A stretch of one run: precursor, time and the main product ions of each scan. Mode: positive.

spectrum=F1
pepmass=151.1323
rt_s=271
# MZ, I
103.0556, 4
106.0633, 4
107.0741, 7
110.9744, 4
117.0686, 4
120.0812, 15
121.0490, 5
132.0041, 7
133.0101, 5
133.0882, 4
134.0961, 22
135.1035, 100
136.1086, 13
151.1294, 13

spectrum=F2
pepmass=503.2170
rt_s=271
# MZ, I
130.0638, 16
183.0925, 31
184.0763, 67
184.1023, 11
188.0719, 16
211.0853, 15
214.1060, 11
229.0962, 100
230.0996, 15
283.1447, 16
356.1604, 24
395.0747, 12
401.2378, 17
503.2122, 39

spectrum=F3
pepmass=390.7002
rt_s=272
# MZ, I
96.9974, 56
143.1177, 72
149.0212, 69
168.0530, 49
171.1111, 61
263.1466, 48
279.9820, 55
306.1502, 74
341.4187, 51
349.0009, 92
358.0078, 100
359.9772, 53
360.0103, 62
382.1668, 72

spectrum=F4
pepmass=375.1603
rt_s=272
# MZ, I
152.0704, 77
173.1215, 15
181.0717, 15
194.0799, 100
195.0850, 20
198.0979, 17
258.0705, 17
276.9963, 17
290.9805, 17
325.1827, 15
325.6746, 16
331.2191, 30
333.0097, 15
335.9798, 17

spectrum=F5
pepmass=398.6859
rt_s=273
# MZ, I
115.9589, 18
186.9241, 14
224.1007, 15
304.1140, 16
317.1439, 14
349.0062, 14
365.9945, 16
367.9966, 15
369.0199, 15
377.0014, 17
391.6758, 17
393.9541, 14
397.1384, 18
398.6822, 100

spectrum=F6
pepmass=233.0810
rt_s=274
# MZ, I
117.9575, 13
120.0799, 13
128.9535, 12
128.9921, 13
131.0025, 12
146.9957, 12
161.1063, 12
185.0699, 13
200.0466, 13
213.0503, 12
215.0652, 12
217.1981, 14
227.9604, 11
233.0785, 100

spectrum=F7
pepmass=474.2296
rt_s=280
# MZ, I
184.0726, 56
188.0768, 46
197.0181, 53
229.1532, 100
249.1585, 60
283.1008, 55
300.9915, 54
343.1417, 48
388.8572, 52
412.7159, 52
415.7659, 67
427.0495, 47
430.2349, 60
457.2029, 53

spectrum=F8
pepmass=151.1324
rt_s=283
# MZ, I
94.0757, 7
105.0623, 6
110.0079, 9
110.9744, 6
118.9908, 6
120.0812, 6
120.1006, 6
122.0561, 6
124.0740, 7
132.0030, 7
134.0975, 52
135.1038, 100
136.1071, 20
151.1321, 12

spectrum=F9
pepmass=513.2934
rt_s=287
# MZ, I
171.1511, 15
195.1127, 12
199.1445, 16
217.1308, 15
218.1347, 11
245.1137, 100
246.1173, 23
343.1791, 12
356.1397, 11
405.2101, 12
405.7183, 11
414.2166, 34
414.7189, 21
427.2665, 13

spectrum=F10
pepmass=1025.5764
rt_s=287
# MZ, I
314.1914, 14
427.2734, 16
486.2631, 17
487.2596, 17
548.0457, 14
583.3237, 26
584.3243, 18
585.3054, 13
635.4066, 13
666.6127, 13
827.4308, 61
828.4267, 20
944.7129, 12
1025.5632, 100

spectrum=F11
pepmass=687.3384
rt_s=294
# MZ, I
169.0981, 18
212.0976, 17
217.0801, 34
229.1545, 100
288.1167, 18
440.2485, 24
441.2513, 16
534.2148, 17
553.3342, 17
602.0195, 22
619.2692, 30
622.0229, 26
644.0099, 17
678.8279, 25

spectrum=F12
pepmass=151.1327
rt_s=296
# MZ, I
107.0684, 5
107.0778, 5
109.0852, 5
110.9778, 5
116.0610, 5
120.0799, 12
120.1422, 4
122.0977, 5
132.0029, 10
134.0962, 29
135.1034, 100
136.1051, 13
149.1122, 5
151.1310, 24

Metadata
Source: Streptococcus sp. C150
Mass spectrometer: maXis
Material: biofilm extract
Title: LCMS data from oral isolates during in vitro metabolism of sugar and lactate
